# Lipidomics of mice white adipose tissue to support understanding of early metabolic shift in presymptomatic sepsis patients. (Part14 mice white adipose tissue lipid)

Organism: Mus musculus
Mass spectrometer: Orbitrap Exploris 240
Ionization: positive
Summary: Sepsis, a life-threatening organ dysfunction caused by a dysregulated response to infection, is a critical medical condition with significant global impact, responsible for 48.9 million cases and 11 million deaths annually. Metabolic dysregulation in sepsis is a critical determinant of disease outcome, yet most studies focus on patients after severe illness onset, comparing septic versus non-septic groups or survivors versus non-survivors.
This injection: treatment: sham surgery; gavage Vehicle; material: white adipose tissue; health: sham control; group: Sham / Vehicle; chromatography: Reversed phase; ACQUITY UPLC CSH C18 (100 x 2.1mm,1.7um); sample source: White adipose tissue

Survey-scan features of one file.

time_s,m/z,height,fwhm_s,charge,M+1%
635,269.978,4.3e5,8,-,-
636,999.180,2.4e6,10,1,94
636,359.029,2.4e6,10,1,31
636,1203.972,1.3e6,6,-,-
636,1277.935,8.4e5,7,-,-
636,746.626,7.2e5,14,-,-
636,705.485,5.1e5,12,-,-
636,632.458,4.9e5,6,-,-
636,227.447,4.1e5,8,-,-
637,963.252,3.0e6,5,-,-
637,1021.216,3.0e6,10,1,78
637,1025.300,1.8e6,10,-,-
637,706.495,1.5e6,10,-,-
637,285.010,1.3e6,8,-,-
637,429.089,9.8e5,8,-,-
637,689.512,9.1e5,8,-,-
637,967.250,8.4e5,9,-,-
637,249.576,8.3e5,11,-,-
637,281.051,5.2e5,5,-,-
637,965.251,2.2e6,11,-,-
637,299.062,2.1e6,10,1,21
637,268.978,1.7e6,9,-,-
637,1060.348,1.4e6,10,-,-
637,790.535,1.3e6,8,-,-
637,1032.316,1.2e6,12,-,-
637,999.465,1.0e6,8,-,-
637,708.552,5.3e5,4,-,-
637,250.325,5.0e5,11,-,-
637,341.018,4.4e5,7,-,-
638,1275.927,2.0e6,8,1,97
639,1023.215,1.2e6,10,-,-
639,778.589,6.7e5,8,-,-
639,1344.936,6.7e5,5,-,-
639,223.064,5.9e5,18,-,-
639,1291.901,5.8e5,4,-,-
639,1098.361,4.9e5,4,-,-
639,750.559,2.9e6,10,1,65
639,1342.927,1.2e6,6,-,-
639,850.250,5.3e5,6,-,-
639,1370.958,5.2e5,5,-,-
